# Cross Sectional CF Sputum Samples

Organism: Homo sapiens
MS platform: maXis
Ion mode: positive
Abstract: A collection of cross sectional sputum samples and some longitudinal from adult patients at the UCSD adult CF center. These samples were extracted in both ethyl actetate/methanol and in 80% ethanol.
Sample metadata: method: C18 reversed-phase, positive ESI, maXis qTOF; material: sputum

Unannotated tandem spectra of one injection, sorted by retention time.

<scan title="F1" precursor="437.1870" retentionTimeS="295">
<mz>437.1833 234.9891 265.1637 255.0385 129.0721 329.1534 177.0491 186.2043 274.0194 321.1344 394.9894 380.1609 84.0098 382.1519 181.0557 225.0692 235.1171 379.2699 323.1325 240.9913 379.1600 157.0446 275.1428 309.1951 323.0932 218.9638</mz>
<intensity>100 15 15 15 14 14 13 13 13 12 12 12 11 11 11 10 10 10 10 9 9 8 7 7 7 5</intensity>
</scan>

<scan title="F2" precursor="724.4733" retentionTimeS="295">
<mz>437.1855 438.1944 155.0452 439.1909 419.2271 184.0510 342.1923 666.4821 425.7066 315.1347 259.1009 264.2224 349.1707 87.0129 337.0891 173.0611 163.1247 417.1731 250.7923 339.2732 208.8569 305.2788 256.1446 361.2651 260.1092 385.1854 227.1679 299.0854 266.2623 296.9370 434.0614 267.1064 614.3353 141.0698 457.1868 93.0332</mz>
<intensity>100 37 12 12 9 7 6 6 6 6 6 6 6 6 6 5 5 5 5 5 5 5 5 5 5 5 5 5 5 5 5 5 5 5 5 4</intensity>
</scan>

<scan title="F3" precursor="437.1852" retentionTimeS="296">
<mz>437.1840 303.0984 435.2339 319.0959 84.9915 185.0853 417.1484 107.0533 187.8846 298.2881 98.9912 157.0395 354.9821 243.0757 288.2686 373.0120 210.9884 118.9480 282.9768 309.0131 135.0586 119.0499 137.9578 395.0523 270.2607 357.2218 297.2314 325.9868 367.1987 379.1728 390.1639 259.1537 277.1148 120.8881 210.9162 338.1989</mz>
<intensity>100 16 12 11 11 11 10 10 10 10 10 10 9 9 9 9 9 8 8 8 8 8 8 8 7 7 7 7 7 7 7 7 7 7 7 7</intensity>
</scan>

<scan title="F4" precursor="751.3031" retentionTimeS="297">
<mz>437.1842 438.1915 337.0884 184.0478 185.0705 221.1727 277.1446 361.2668 337.1452 440.1833 129.0720 135.0493 352.1318 437.0773 439.1671 611.5393 561.1845 374.7267 397.0186 46.9160 175.2255 302.8203 338.9195 554.4376 556.8791 136.0471 212.1278 690.4399 376.8460 503.2596 240.8738 165.1318 304.9568 110.0262 234.0268 311.2468</mz>
<intensity>100 18 15 12 10 9 9 9 8 8 8 8 8 8 8 8 7 7 7 7 7 7 7 7 7 7 7 7 6 6 6 6 6 6 6 6</intensity>
</scan>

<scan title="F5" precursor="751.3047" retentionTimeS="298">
<mz>437.1845 184.0489 438.1884 338.1035 337.0925 214.1478 400.2055 102.0235 351.2089 391.7046 447.1339 104.0176 419.2174 226.1140 506.7797 165.0244 297.1730 339.1170 356.8685 127.0827 261.1288 390.9220 453.1019 455.8015 510.7525 609.5153 191.8872 233.1333 310.3038 390.1049 738.3862 82.9087 232.0176 384.8611 427.7265 475.1568</mz>
<intensity>100 32 26 22 21 18 15 15 14 14 14 13 13 13 13 13 13 13 13 12 12 12 12 12 12 12 12 12 12 12 12 12 12 12 12 12</intensity>
</scan>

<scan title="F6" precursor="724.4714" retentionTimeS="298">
<mz>437.1844 438.1913 184.0503 544.2985 215.1149 361.2382 148.9536 307.9828 345.1513 507.0796 399.2914 629.5392 146.9535 586.5317 155.0501 241.0897 437.2808 202.0148 367.9189 196.0879 226.1051 468.9587 357.8982 211.0114 352.7941 366.2011 463.1607 584.5017 157.1116 492.2690 722.5398 220.0829 234.0358 272.1464 439.1868 440.2039</mz>
<intensity>100 39 18 16 15 15 14 14 14 14 14 13 13 13 13 13 13 13 13 13 13 12 12 12 12 12 12 12 12 12 12 11 11 11 11 11</intensity>
</scan>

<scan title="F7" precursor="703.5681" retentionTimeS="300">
<mz>184.0502 286.2611 185.0499 340.2757 268.2457 339.2753 183.9347 357.2442 324.8498 243.0942 532.0820 311.1028 365.0304 472.1715 700.2368 370.0421 140.8713 226.1140 451.9855 230.8864 282.2648 102.0174 198.8343 217.1141 255.7658 256.8002 149.0556 288.2640 398.6957 608.9118 658.4643 364.2528 176.0687 455.2330 233.1607 337.0804</mz>
<intensity>100 19 18 17 16 15 11 11 11 10 10 10 10 9 9 9 9 9 9 9 9 8 8 8 8 8 8 8 8 8 8 7 7 7 7 7</intensity>
</scan>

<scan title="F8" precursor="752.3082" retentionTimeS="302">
<mz>437.1862 438.1911 337.0932 338.0973 361.2587 439.1512 385.1109 337.2125 157.0768 578.5385 328.9691 123.0865 229.8334 506.2744 611.5125 260.9908 193.0237 283.3314 436.2299 489.2305 453.1783 437.2530 336.1073 338.1989 362.2668 221.0604 611.5515 612.4491 704.9848 170.0323 208.9861 356.1630 654.9088 237.7552 358.7979 439.1843</mz>
<intensity>100 58 32 12 11 8 7 7 7 7 7 7 7 7 6 6 6 6 6 6 6 6 6 6 6 6 6 6 6 6 6 6 6 5 5 5</intensity>
</scan>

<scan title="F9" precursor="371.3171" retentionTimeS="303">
<mz>268.2468 269.2479 135.0887 234.1517 123.0894 211.1879 109.0709 98.0262 301.1243 169.0746 254.8640 255.1084 288.2823 154.8917 270.2544 230.0838 267.1422 271.0590 271.2325 369.0910 62.8983 269.1149 110.8747 337.1945 72.0323 256.0356</mz>
<intensity>100 33 13 13 12 12 11 10 10 9 9 9 9 9 9 8 8 7 7 7 6 6 6 6 5 4</intensity>
</scan>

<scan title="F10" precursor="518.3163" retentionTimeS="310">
<mz>184.0504 104.0722 518.3174 311.2407 91.0185 185.0533 103.0908 105.0770 124.9698 184.0762 136.0493 288.2854 345.1588 183.0110 79.0150 178.1936 249.1418 112.0208 108.9919 247.0157 337.0851 312.3033 131.0653 146.9567 164.9759 304.0323 361.1891 437.1771 166.0605 415.1165 357.1014 316.3036 369.1670 343.1230 431.2119 335.2439</mz>
<intensity>100 53 26 21 19 17 17 15 15 15 15 14 14 14 13 13 13 13 12 12 11 11 10 10 10 10 10 10 10 10 10 10 10 9 8 8</intensity>
</scan>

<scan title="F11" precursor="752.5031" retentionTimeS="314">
<mz>437.1877 337.0929 438.1877 184.0501 439.1918 389.2929 338.0927 361.2647 189.1076 338.2928 611.5573 362.2720 455.1937 420.4032 107.9358 328.3098 86.0607 109.0688 553.7922 366.1597 204.1627 169.0616 181.0904 312.9996 271.1440 695.4614 571.4600 91.0186 124.9711 197.1112 237.1364 186.0604 436.8075 175.0046 577.5160 587.5486</mz>
<intensity>100 56 33 15 15 14 10 10 9 9 8 8 8 8 7 7 7 7 7 7 7 7 7 7 7 7 6 6 6 6 6 6 6 6 6 6</intensity>
</scan>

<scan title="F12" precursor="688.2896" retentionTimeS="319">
<mz>437.1839 272.2777 184.0482 273.2787 438.1869 101.0356 455.1990 371.1548 226.0632 341.9419 272.8815 439.2243 263.1438 398.9697 185.0636 216.9734 235.8643 303.1151 549.4728 243.0539 271.1186 483.0719 514.1772 292.0953 350.0401 134.9730 178.0715 191.0921 146.9538 512.1193 176.9695 374.1881 544.1270 332.3019 440.8819 462.3055</mz>
<intensity>100 90 48 40 28 15 15 14 14 13 12 12 12 12 12 12 11 11 11 11 11 11 11 11 11 10 10 10 10 9 9 9 9 9 9 9</intensity>
</scan>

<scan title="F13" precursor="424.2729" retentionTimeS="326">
<mz>252.2492 270.2610 271.2649 253.2546 406.2654 245.9419 68.0574 134.9753 82.0238 180.9725 98.9437 424.2726 168.0135 177.0065 134.9545 242.2735 329.2792 154.9908 254.2483 255.2002 322.2643 350.2298 357.2179 263.9733 140.9657 234.9523 242.9393 406.1813 140.0065 352.2418 111.0820 267.1483 128.8665</mz>
<intensity>100 20 16 14 12 10 9 9 8 8 8 8 7 7 7 7 7 6 6 6 6 6 6 6 6 6 6 5 5 5 5 5 4</intensity>
</scan>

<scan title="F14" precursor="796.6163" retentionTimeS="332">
<mz>184.0507 794.5988 185.0539 535.3890 201.1032 625.5159 777.1765 380.2869 371.1714 793.5158 133.0533 414.2139 109.0709 518.3069 104.0765 510.3935 86.0636 554.3394 796.6174 124.9758 353.1492 483.2383 650.1811 120.9362 247.0782 314.2634 98.9477 138.0326 339.2775 340.2803 498.2544 734.5240 85.0300 184.0791 682.4675 733.5032</mz>
<intensity>100 15 12 7 6 6 6 6 6 6 6 6 6 6 6 6 6 6 6 5 5 5 5 5 5 5 5 5 5 5 5 5 5 5 5 5</intensity>
</scan>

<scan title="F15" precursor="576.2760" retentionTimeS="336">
<mz>459.2398 518.3171 104.0732 240.1183 121.0674 382.9447 400.2335 161.0715 460.2462 523.5280 170.0790 315.2614 471.2476 337.0900 146.9586 343.1819 176.0555 519.3231 552.3097 162.9189 287.2433 227.0658 461.2504 520.3896 374.3646 247.2250 274.2330 322.0752 459.3019 314.2661 435.3292 389.2948 520.3171 155.0004 349.1972 403.1819</mz>
<intensity>100 40 24 14 13 13 12 12 12 12 11 11 11 11 11 11 10 10 10 10 10 10 10 9 9 9 9 9 9 9 9 8 8 8 8 8</intensity>
</scan>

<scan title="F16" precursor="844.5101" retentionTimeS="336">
<mz>518.3170 184.0492 519.3157 520.3420 782.5577 610.2371 784.5584 664.5743 794.3669 175.1150 460.2134 459.2387 451.2378 104.0727 485.2679 218.0613 336.8949 389.3004 824.5448 138.0232 517.9030 643.5928 827.5558 141.0460 371.2210 840.5131 193.1811 721.2925 502.2733 744.5789 783.5562 183.0460 532.3527 519.3652 595.1425 697.4989</mz>
<intensity>100 32 31 20 16 15 14 13 13 12 12 12 12 12 11 11 11 11 11 11 11 11 11 11 11 11 11 11 10 10 10 10 10 10 10 10</intensity>
</scan>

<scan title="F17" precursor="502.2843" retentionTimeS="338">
<mz>459.2415 339.2772 460.2455 340.2774 194.9784 441.2293 461.2510 462.2415 260.1243 221.9658 416.3610 261.1674 99.0071 111.0464 363.8160 120.9365 140.0395 341.3210 381.2777 459.3311 161.0690 163.9903 302.1287 380.2646 293.1565 441.2725 86.0564 314.2633 459.7104 483.2818 502.2844 401.1567 340.1760 385.1694 500.3560 97.0597</mz>
<intensity>100 88 25 24 22 20 17 16 15 14 14 14 14 13 13 13 13 13 13 13 12 11 11 11 11 11 11 11 11 11 11 10 10 10 10 10</intensity>
</scan>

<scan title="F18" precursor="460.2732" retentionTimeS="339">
<mz>417.2282 176.9697 418.2273 337.2621 460.2740 407.1556 266.2620 250.9464 417.2794 142.0419 295.0965 117.1332 162.0243 265.1569 119.0542 416.6937 120.9384 400.2282 417.3229 326.8451 267.2784 151.9877 419.2505 338.2574 379.1844 198.1452 205.1125 369.9963 401.2404 294.0319 210.9566 436.2257 290.2601 298.0854 451.2002 146.9704</mz>
<intensity>100 46 26 16 14 13 11 11 10 10 10 9 9 9 9 9 9 8 8 8 8 8 8 7 7 7 7 7 7 7 6 6 6 6 6 6</intensity>
</scan>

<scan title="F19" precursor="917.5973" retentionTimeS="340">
<mz>482.2554 480.3015 438.2907 339.2796 462.2868 460.2709 544.3330 483.3314 285.2822 768.5714 482.3558 483.2568 482.3052 481.3018 482.1679 216.0497 783.5585 173.0007 166.0374 735.0786 769.6078 497.3297 307.2750 328.3491 469.9064 808.5707 184.0426 419.2487 421.1962 523.3568 104.0744 496.3275 557.2682 749.5123 167.9516 439.2869</mz>
<intensity>100 73 36 33 30 15 14 14 12 12 12 11 11 10 9 9 9 9 9 8 8 8 8 8 8 8 7 7 7 7 7 7 7 7 7 7</intensity>
</scan>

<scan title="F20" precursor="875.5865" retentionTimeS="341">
<mz>438.2865 184.0515 439.2940 266.2715 104.0708 544.3341 420.2777 545.3394 485.2621 518.3268 134.9753 524.4973 184.0858 198.0324 304.2784 457.1650 105.0857 438.3463 267.2946 524.2560 175.0729 216.0724 324.0548 407.0833 748.3809 687.1320 380.2303 712.2502 141.9993 219.0813 561.2974 284.2786 602.4588 496.3353 297.2588 381.4485</mz>
<intensity>100 55 38 29 25 25 23 18 18 16 14 13 13 13 13 13 13 13 12 12 12 12 12 12 12 12 12 12 11 11 11 11 11 11 11 11</intensity>
</scan>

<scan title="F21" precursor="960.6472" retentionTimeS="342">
<mz>522.3480 523.3519 184.0478 545.3404 544.3283 524.2731 504.3393 522.6005 524.3522 524.3851 157.9902 237.0995 424.1653 518.3223 284.2859 561.4999 582.8401 505.3401 522.4360 809.5887 420.7126 337.0883 466.5426 748.6039 161.0312 521.5331 483.2468 549.5334 146.9535 155.0797 719.4731 744.5681 784.5922 502.3367 524.2242 337.1905</mz>
<intensity>100 22 14 12 12 11 11 8 8 8 7 7 7 7 7 7 6 6 6 6 6 6 6 6 6 6 6 6 6 6 6 6 6 5 5 5</intensity>
</scan>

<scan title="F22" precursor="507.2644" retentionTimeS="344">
<mz>313.2593 194.9801 184.0493 176.9684 269.0248 104.0715 489.2487 507.2654 415.2083 81.0325 124.9687 109.0666 352.9920 127.1140 336.2820 123.0842 365.3190 224.0916 408.3034 154.9830 299.1400 384.0541 135.0839 195.9818 270.0291 327.2707 269.1275 505.3162 469.1524 242.2668 314.2632 492.3423 505.3798 137.1066 177.2234 270.2801</mz>
<intensity>100 69 58 52 32 31 27 25 16 15 14 14 12 12 11 11 11 11 11 10 10 10 10 10 10 10 9 9 9 9 9 9 9 9 9 9</intensity>
</scan>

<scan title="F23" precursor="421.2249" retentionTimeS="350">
<mz>321.1324 421.2270 221.0352 146.9548 141.0597 322.1312 133.0350 222.0406 419.1720 221.0633 222.0961 203.0246 170.8136 105.0383 188.8696 212.2349 259.9640 270.2704 134.9754 162.9874 315.1203 257.1094 120.9310 106.1274 193.1313 247.0500 134.0460 241.1577 283.2410 342.2618 272.2711 326.1841 321.2053 147.9604 207.0562 339.2123</mz>
<intensity>100 95 55 52 48 32 23 20 17 17 14 13 13 12 12 12 12 12 11 11 11 11 11 10 10 10 10 10 10 10 10 10 10 9 9 9</intensity>
</scan>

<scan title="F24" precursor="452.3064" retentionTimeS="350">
<mz>280.2851 281.2815 298.2946 154.9832 282.2916 299.3029 162.0243 226.1589 124.9710 227.8424 245.2503 184.1856 277.1942 201.1088 190.2164 247.1344 339.2087 318.1271 452.3056 378.2617 264.2222 434.2805 82.9051 256.2367 415.2259 282.2314 337.2672 157.9027 270.2737 135.0863 308.3250 327.0824 180.0750 124.9999 280.7438 300.8308</mz>
<intensity>100 35 27 22 19 18 16 13 12 11 11 11 11 10 10 10 10 9 9 8 8 8 7 7 7 7 7 7 7 6 6 6 5 5 5 5</intensity>
</scan>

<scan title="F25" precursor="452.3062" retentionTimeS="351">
<mz>280.2841 154.9830 281.2894 298.2923 98.9457 336.2273 452.3024 116.9610 241.0217 434.2886 187.1466 281.3303 366.1973 108.0472 215.0099 449.2761 225.1315 417.0790 287.9883 119.0597 299.3062 449.2382 337.2603 341.2069 246.2225 301.2170 409.0268 222.1701 416.9248 283.2442 134.9822 371.1557</mz>
<intensity>100 28 23 23 13 13 13 12 12 12 11 11 11 11 11 10 10 10 9 9 9 9 8 8 7 7 7 7 7 6 6 5</intensity>
</scan>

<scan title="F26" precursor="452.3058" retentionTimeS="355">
<mz>280.2845 298.2965 281.2879 299.2976 378.2708 84.0425 95.0638 283.2944 252.2518 123.9839 452.2994 119.0517 110.0303 165.0014 98.0605 89.0210 97.0675 310.3003 351.0934 178.0794 282.2847 227.1136 239.9765 294.8402 135.9844 298.3531 98.9437 101.0216 124.0878 270.2703 140.0406 316.9543 154.9817 379.2654 98.9575 199.1792</mz>
<intensity>100 28 21 12 12 10 9 8 8 8 8 7 7 7 7 6 6 6 6 6 6 6 6 6 6 6 5 5 5 5 5 5 5 5 5 5</intensity>
</scan>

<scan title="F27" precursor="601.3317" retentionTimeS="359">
<mz>341.2952 342.2958 154.9869 267.2577 429.3209 107.9606 111.0821 320.2422 262.2322 243.0135 123.0855 109.0713 211.1850 301.1244 247.2328 349.1892 422.2639 115.0444 475.1617 193.1895 226.2608 108.9941 127.0092 127.1165 104.0705 325.2228 546.3649 272.2451 565.3213 584.3198 474.3647 98.9438 498.1976 172.9957 177.0649 265.1151</mz>
<intensity>100 66 20 15 11 11 10 10 10 10 10 9 9 9 9 9 9 8 8 8 8 8 8 8 8 8 8 8 8 8 7 7 7 7 7 7</intensity>
</scan>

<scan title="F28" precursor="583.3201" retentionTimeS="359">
<mz>301.1275 302.1324 303.1336 154.9823 341.2925 85.0667 580.4626 80.9932 167.0049 302.1700 97.0657 138.0257 140.0396 292.2112 315.1452 493.2536 267.2623 328.1801 98.9498 227.9116 496.2339 270.1660 335.2006 301.0897 129.0766 281.2372 320.1411 355.3270 526.2709 342.2989 95.0446 245.0699 269.1149 465.2294 465.2943 245.2193</mz>
<intensity>100 55 36 36 23 17 16 14 13 13 13 13 13 13 13 12 12 12 11 11 11 11 11 11 10 10 10 10 10 10 9 9 9 9 9 9</intensity>
</scan>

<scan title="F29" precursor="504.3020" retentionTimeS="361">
<mz>461.2576 341.2926 462.2620 291.2172 121.0335 501.1709 343.2917 247.1920 502.1713 120.9341 194.9808 443.2379 133.0578 80.9091 120.9516 449.7193 119.0196 209.0955 337.3844 444.2680 135.0841 353.1643 464.2529 421.2157 148.9780 349.6501 105.0404 165.0642 162.0447 192.0807 253.1118 191.1253 261.3026 342.2990 312.2931 219.0815</mz>
<intensity>100 38 37 23 23 17 17 16 15 14 11 11 10 10 10 10 10 9 9 9 9 9 9 9 8 8 8 8 8 8 8 8 8 8 8 7</intensity>
</scan>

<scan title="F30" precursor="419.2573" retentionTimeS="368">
<mz>98.9473 126.0447 149.1065 306.8220 336.1689 107.0532 225.0181 154.9837 97.0656 293.1188 151.1162 354.1657 134.0413 195.0396 227.1795 81.0342 246.2131 285.0773 135.0885 121.0683 149.0409 183.0109 192.0661 417.2414 155.0442 213.0929 376.1590 109.0707 184.0479 122.0430 196.1046 290.1651 333.1537 151.1529 272.2676 374.0414</mz>
<intensity>100 80 78 77 77 73 70 65 63 63 62 60 59 56 56 55 55 53 51 49 49 48 48 48 47 46 44 43 43 42 42 42 42 41 41 41</intensity>
</scan>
